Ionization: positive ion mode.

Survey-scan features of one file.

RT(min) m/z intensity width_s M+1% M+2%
0.09 114.971 1.2e1 3 - -
0.12 186.951 2.3e1 5 - -
0.12 145.920 2.1e1 6 - -
0.13 145.928 3.0e1 7 - -
0.15 135.939 1.1e1 4 - -
0.16 142.956 1.1e1 5 - -
0.17 112.957 1.4e1 5 - -
0.18 241.879 8.9e0 4 - -
0.19 130.966 4.2e1 4 - -
0.22 128.945 3.3e1 4 - -
0.24 118.951 8.1e0 5 - -
0.28 113.962 4.8e1 26 - -
0.30 112.956 1.2e1 13 - -
0.30 142.956 1.3e1 5 - -
0.31 186.956 2.5e1 6 - -
0.32 130.964 4.5e1 25 - -
0.33 128.950 4.3e1 11 - -
0.34 186.950 2.7e1 4 - -
0.35 117.934 2.1e1 19 - -
0.36 145.925 2.4e1 6 - -
0.41 145.934 2.8e1 7 - -
0.42 135.940 1.1e1 4 - -
0.46 114.967 1.5e1 5 - -
0.47 157.998 1.2e1 12 - -
0.47 159.957 1.0e1 4 - -
0.53 135.939 1.1e1 6 - -
0.55 117.934 1.8e1 5 - -
0.57 143.957 2.2e1 20 - -
0.58 143.954 2.1e1 5 - -
0.58 135.945 9.1e0 15 - -
0.60 114.962 1.1e1 8 - -
0.62 112.956 1.1e1 4 - -
0.63 128.948 3.9e1 18 - -
0.63 186.952 2.4e1 5 - -
0.63 118.942 1.0e1 4 - -
0.64 145.925 2.5e1 5 - -
0.67 156.959 1.2e1 3 - -
0.67 112.109 1.0e1 4 - -
0.68 129.138 2.4e1 3 - -
0.69 146.165 6.1e1 5 - -
0.70 675.787 3.6e1 3 - -
0.71 270.944 6.6e1 4 - -
0.71 383.922 6.3e1 3 - -
0.71 475.771 6.1e1 3 - -
0.71 555.840 5.5e1 4 - -
0.71 527.864 5.0e1 5 - -
0.71 327.885 4.9e1 4 - -
0.71 232.921 4.3e1 3 - -
0.71 529.855 4.1e1 4 - -
0.71 586.795 2.8e1 4 - -
0.71 530.842 2.7e1 4 - -
0.71 227.983 2.4e1 3 - -
0.71 599.791 2.1e1 3 - -
0.71 570.816 1.0e1 3 - -
0.72 441.864 6.5e1 3 - -
0.72 256.936 6.0e1 4 - -
0.72 410.911 4.3e1 4 - -
0.72 411.917 4.1e1 3 - -
0.72 399.816 4.1e1 4 - -
0.72 100.023 3.8e1 3 - -
0.72 733.726 3.7e1 2 - -
0.72 587.800 3.7e1 3 - -
0.72 368.869 3.5e1 3 - -
0.72 115.987 2.9e1 4 - -
0.72 559.825 2.5e1 4 - -
0.72 130.013 2.4e1 4 - -
0.72 452.882 2.3e1 3 - -
0.73 117.944 4.5e1 3 - -
0.73 233.917 2.6e1 4 - -
0.73 149.953 2.5e1 2 - -
0.73 145.939 2.4e1 3 - -
0.73 123.037 2.1e1 4 - -
0.73 139.959 1.3e1 4 - -
0.80 210.880 6.2e1 3 - -
0.85 305.127 5.2e1 3 - -
0.85 336.938 4.1e1 4 - -
0.85 533.786 3.2e1 2 - -
0.85 131.050 6.5e1 4 - -
0.85 120.062 4.1e1 2 - -
0.88 249.028 4.6e1 4 - -
0.89 203.050 2.6e1 4 - -
0.90 159.048 3.8e1 4 - -
0.93 115.039 2.8e1 4 - -
0.94 109.025 6.3e1 3 - -
0.94 1389.388 4.1e1 3 - -
0.94 189.034 2.8e1 4 - -
0.94 104.069 1.9e1 3 - -
0.95 219.090 6.2e1 3 - -
0.95 174.071 5.1e1 2 - -
0.95 381.539 5.0e1 4 - -
0.95 1407.901 4.3e1 3 - -
0.95 883.738 3.4e1 3 - -
0.95 1741.487 3.0e1 3 - -
0.95 1922.584 2.9e1 3 - -
0.95 225.007 2.5e1 3 - -
0.96 643.154 6.5e1 4 - -
0.96 541.122 6.2e1 3 - -
0.96 696.207 5.7e1 4 - -
0.96 712.680 3.7e1 3 - -
0.96 867.749 3.5e1 4 - -
0.96 106.045 2.8e1 5 - -
0.96 576.082 5.7e1 9 - -
0.96 1481.333 3.8e1 3 - -
0.96 157.011 2.0e1 4 - -
0.97 1544.338 4.9e1 2 - -
0.98 553.044 4.8e1 7 - -
0.98 414.032 3.1e1 4 - -
0.98 509.023 3.0e1 4 - -
0.98 1216.178 2.4e1 6 - -
0.99 455.001 6.3e1 6 - -
0.99 897.050 3.3e1 4 - -
0.99 1216.202 2.5e1 4 - -
0.99 1217.151 2.4e1 4 - -
0.99 1583.273 2.2e1 5 - -
1.00 261.038 4.6e1 3 - -
1.00 247.034 3.3e1 5 - -
1.00 518.990 3.2e1 6 - -
1.00 874.071 3.1e1 4 - -
1.00 210.938 2.4e1 4 - -
1.00 1555.245 1.6e1 2 - -
1.01 776.099 5.2e1 8 73 -
1.01 861.097 4.9e1 7 - -
1.01 613.144 4.3e1 12 - -
1.01 591.002 1.6e1 3 - -
1.01 115.035 1.5e1 6 - -
1.01 174.885 2.2e1 3 - -
1.01 189.038 1.5e1 6 - -
1.01 1123.226 1.1e1 5 - -
1.02 264.014 2.8e1 7 - -
1.02 486.032 2.1e1 6 - -
1.02 500.097 1.3e1 5 - -
1.03 837.113 6.3e1 9 35 -
1.03 805.167 2.9e1 7 - -
1.03 360.138 1.6e1 7 - -
1.03 1231.159 1.5e1 5 - -
1.03 743.171 1.2e1 4 - -
1.03 525.651 1.0e1 5 - -
1.04 739.144 6.0e1 5 - -
1.04 707.209 4.3e1 4 - -
1.04 145.044 3.8e1 5 - -
1.04 382.227 1.6e1 4 - -
1.05 775.110 3.7e1 8 - -
1.05 807.170 1.5e1 6 - -
1.06 530.048 1.7e1 9 - -
1.06 109.026 1.0e1 4 - -
1.07 739.132 6.4e1 4 - -
1.07 275.989 5.5e1 7 - -
1.07 585.093 1.8e1 8 - -
1.07 293.989 1.8e1 4 - -
1.07 433.014 2.5e1 5 - -
1.08 247.038 2.7e1 4 - -
1.08 414.039 2.0e1 7 - -
1.08 433.002 1.8e1 5 - -
1.08 904.034 9.1e0 5 - -
1.09 384.066 4.8e1 4 - -
1.09 495.009 4.1e1 11 - -
1.11 280.934 1.7e1 8 - -
1.12 210.936 1.7e1 7 - -
1.13 128.948 1.1e1 4 - -
1.14 277.960 4.2e1 5 - -
1.14 169.006 3.7e1 4 - -
1.15 157.011 2.1e1 8 - -
1.16 115.037 1.6e1 7 - -
1.17 396.033 5.0e1 4 - -
1.18 307.078 2.3e1 3 - -
1.18 493.998 1.5e1 8 - -
1.18 129.020 1.4e1 5 - -
1.18 109.024 9.1e0 4 - -
1.19 489.179 1.9e1 5 - -
1.19 306.002 1.9e1 7 - -
1.20 543.112 5.5e1 8 - -
1.20 139.029 2.5e1 3 - -
1.20 128.953 1.2e1 5 - -
1.20 434.001 1.1e1 4 - -
1.21 362.994 4.7e1 6 - -
1.22 325.037 5.0e1 3 - -
1.22 490.167 2.0e1 8 - -
1.23 113.024 1.1e1 4 - -
1.24 157.013 2.0e1 3 - -
1.25 113.959 1.4e1 13 - -
1.26 365.097 4.8e1 5 - -
1.27 130.046 4.4e1 11 - -
1.28 115.038 1.5e1 5 - -
1.29 104.105 4.5e1 8 - -
1.29 247.034 2.2e1 5 - -
1.29 307.077 2.1e1 6 - -
1.29 128.947 1.6e1 6 - -
1.29 128.067 1.4e1 4 - -
1.29 128.949 2.0e1 6 - -
1.30 494.997 2.1e1 5 - -
1.31 127.034 2.9e1 4 - -
1.32 115.035 2.0e1 2 - -
1.33 217.125 5.5e1 3 - -
1.33 152.052 4.1e1 5 - -
1.33 308.081 3.0e1 6 - -
1.33 485.109 2.8e1 3 - -
1.33 145.963 1.3e1 7 - -
1.34 136.059 6.1e1 2 - -
1.34 145.051 1.2e1 6 - -
1.35 157.009 2.3e1 8 - -
1.36 275.984 3.4e1 5 - -
1.37 114.968 1.1e1 7 - -
1.38 233.976 1.0e1 2 - -
1.39 158.960 3.5e1 13 - -
1.39 145.047 1.1e1 10 - -
1.39 289.975 9.6e0 4 - -
1.40 189.037 1.7e1 5 - -
1.40 202.944 9.1e0 5 - -
1.41 277.026 4.7e1 4 - -
1.41 115.037 1.7e1 7 - -
1.42 104.049 3.0e1 5 - -
1.42 613.129 1.3e1 4 - -
1.43 437.971 2.1e1 4 - -
1.43 151.062 1.0e1 4 - -
1.45 277.023 3.5e1 4 - -
1.45 147.072 1.8e1 6 - -
1.45 308.087 3.4e1 5 - -
1.46 134.036 1.5e1 6 - -
1.46 601.041 1.3e1 4 - -
1.47 113.962 1.9e1 12 - -
1.47 189.034 1.6e1 4 - -
1.48 143.949 1.4e1 3 - -
1.48 134.042 1.1e1 4 - -
1.49 308.078 2.1e1 7 - -
1.50 143.030 4.3e1 9 - -
1.51 405.978 4.8e1 4 - -
1.51 588.060 2.0e1 2 - -
1.51 113.023 4.9e1 5 - -
1.51 450.974 4.5e1 3 - -
1.51 222.061 3.2e1 5 - -
1.51 462.967 3.1e1 5 - -
1.52 130.968 1.6e1 3 - -
1.53 589.051 3.8e1 6 - -
1.53 125.020 3.2e1 5 - -
1.53 193.029 8.1e0 4 - -
1.54 175.018 2.8e1 4 - -
1.54 544.066 2.4e1 8 - -
1.55 391.968 1.9e1 3 - -
1.56 157.010 4.2e1 4 - -
1.56 230.989 3.8e1 3 - -
1.56 335.943 2.9e1 8 - -
1.56 201.952 2.6e1 5 - -
1.56 175.021 2.5e1 7 - -
1.56 184.998 1.6e1 3 - -
1.56 189.113 1.0e1 5 - -
1.56 111.005 4.4e1 9 12 -
1.56 147.024 2.7e1 7 - -
1.57 215.011 2.9e1 4 - -
1.57 428.030 1.1e1 4 - -
1.58 248.028 1.8e1 4 - -
1.59 148.053 1.6e1 4 - -
1.59 127.032 1.3e1 4 - -
1.61 348.059 2.2e1 6 - -
1.62 229.149 3.1e1 4 - -
1.62 186.948 1.0e1 4 - -
1.62 261.047 1.2e1 4 - -
1.62 287.960 1.1e1 2 - -
1.63 130.963 2.2e1 6 - -
1.63 143.957 1.5e1 5 - -
1.67 228.962 5.0e1 6 - -
1.67 128.944 2.0e1 4 - -
1.67 544.127 1.8e1 4 - -
1.67 141.953 5.0e1 3 - -
1.68 211.963 1.7e1 4 - -
1.68 568.111 1.3e1 4 - -
1.69 338.081 1.7e1 3 - -
1.70 113.963 2.8e1 8 - -
1.70 326.962 9.1e0 5 - -
1.72 348.068 2.9e1 3 - -
1.73 346.115 1.3e1 4 - -
1.73 186.957 1.8e1 4 - -
1.73 396.020 1.0e1 3 - -
1.74 256.119 1.5e1 3 - -
1.75 170.075 2.6e1 5 - -
1.75 127.038 1.7e1 5 - -
1.78 130.965 2.9e1 8 - -
1.78 160.104 1.6e1 3 - -
1.78 143.027 9.1e0 3 - -
1.78 794.040 1.2e1 3 - -
1.80 538.112 5.9e1 4 - -
1.80 330.052 4.7e1 3 - -
1.80 190.066 2.7e1 5 - -
1.80 568.127 2.3e1 3 - -
1.80 539.133 2.0e1 4 - -
1.80 646.154 1.8e1 4 - -
1.80 172.058 1.4e1 4 - -
1.80 106.048 1.2e1 3 - -
1.81 313.568 3.4e1 3 - -
1.81 409.072 2.1e1 5 - -
1.81 323.233 8.1e0 3 - -
1.82 141.955 4.9e1 10 - -
1.82 333.137 4.1e1 3 - -
1.82 673.146 9.1e0 5 - -
1.83 158.958 5.0e1 12 - -
1.83 128.949 2.9e1 18 - -
1.83 130.962 2.8e1 5 - -
1.85 112.955 9.1e0 4 - -
1.87 113.959 3.2e1 5 - -
1.87 381.080 2.6e1 4 - -
1.87 148.050 1.4e1 4 - -
1.88 275.558 5.5e1 3 - -
1.88 667.068 4.6e1 4 - -
1.88 360.997 3.5e1 3 - -
1.88 539.109 2.1e1 4 49 -
1.88 201.986 8.1e0 3 - -
1.89 245.054 3.1e1 3 - -
1.89 213.972 2.5e1 4 - -
1.89 152.053 1.9e1 5 - -
1.89 242.556 1.8e1 4 - -
1.89 241.148 5.0e1 8 16 -
1.89 229.151 4.9e1 8 - -
1.89 189.953 4.3e1 4 - -
1.90 145.957 1.3e1 4 - -
1.91 221.088 1.3e1 4 - -
1.92 142.043 2.5e1 5 - -
1.93 170.038 5.9e1 5 - -
1.94 169.007 3.9e1 3 - -
1.94 169.010 3.9e1 5 - -
1.95 143.955 9.0e0 7 - -
1.99 111.978 1.4e1 4 - -
1.99 101.019 9.1e0 2 - -
2.00 229.145 3.3e1 3 - -
2.00 113.962 4.5e1 15 - -
2.02 186.953 2.2e1 4 - -
2.02 185.001 9.1e0 6 - -
2.02 159.965 8.1e0 2 - -
2.04 112.951 1.3e1 4 - -
2.05 152.053 6.0e1 3 - -
2.05 133.103 3.2e1 5 - -
2.06 137.043 3.2e1 2 - -
2.09 130.049 1.2e1 5 - -
2.10 141.957 4.8e1 21 - -
2.10 128.948 3.8e1 11 - -
2.10 229.147 3.5e1 4 - -
2.11 158.959 6.4e1 15 - -
2.11 128.951 3.6e1 8 - -
2.11 116.075 1.1e1 3 - -
2.11 115.967 9.6e0 6 - -
2.12 130.962 4.2e1 24 - -
2.13 157.998 1.1e1 8 - -
2.16 258.143 1.4e1 3 - -
2.17 186.958 2.3e1 5 - -
2.17 145.045 9.1e0 5 - -
2.19 130.042 9.1e0 7 - -
2.21 569.133 1.0e1 4 - -
2.21 203.071 9.1e0 4 - -
2.22 568.121 3.7e1 4 - -
2.22 112.956 1.2e1 7 - -
2.22 139.020 8.1e0 4 - -
2.23 186.951 2.3e1 5 - -
2.23 182.961 8.5e0 10 - -
2.24 141.953 4.5e1 12 - -
2.25 269.110 1.3e1 3 - -
2.27 160.071 3.7e1 3 - -
2.27 351.102 2.1e1 2 - -
2.27 307.070 1.4e1 5 - -
2.27 117.929 1.0e1 4 - -
2.30 538.118 4.8e1 3 - -
2.32 130.047 1.0e1 8 - -
2.33 114.970 1.5e1 12 - -
2.34 111.012 1.0e1 6 - -
2.34 159.960 1.0e1 3 - -
2.35 145.926 1.5e1 12 - -
2.36 157.998 1.2e1 10 - -
2.36 143.956 1.1e1 7 - -
2.37 109.024 8.1e0 3 - -
2.38 215.130 9.5e0 3 - -
2.39 217.151 2.4e1 3 - -
2.41 128.949 4.3e1 8 - -
2.43 111.982 8.3e0 5 - -
2.44 143.064 3.5e1 3 - -
2.44 305.115 3.3e1 3 - -
2.44 121.083 1.5e1 4 - -
2.45 169.045 3.3e1 3 - -
2.47 128.948 5.1e1 4 - -
2.48 139.020 8.8e0 3 - -
2.49 117.929 9.1e0 4 - -
2.52 112.952 1.2e1 5 - -
2.55 131.048 4.0e1 3 - -
2.55 434.149 3.5e1 8 - -
2.55 103.052 1.7e1 3 - -
2.55 322.197 1.4e1 4 - -
2.56 452.160 1.8e1 6 - -
2.56 745.352 1.1e1 4 - -
2.56 111.975 9.1e0 6 - -
2.59 141.953 3.8e1 14 - -
2.59 100.072 1.6e1 2 - -
2.62 115.960 1.1e1 9 - -
2.64 422.141 2.0e1 3 - -
2.66 203.134 3.7e1 4 - -
2.66 155.029 3.0e1 3 - -
2.66 132.100 9.1e0 3 - -
2.68 143.954 9.1e0 6 - -
2.70 169.976 1.0e1 4 - -
2.71 308.086 5.7e1 7 - -
2.71 422.153 2.9e1 4 - -
2.72 404.136 6.6e1 7 - -
2.72 304.190 9.9e0 3 - -
2.73 111.017 2.1e1 12 - -
2.76 186.955 2.6e1 8 - -
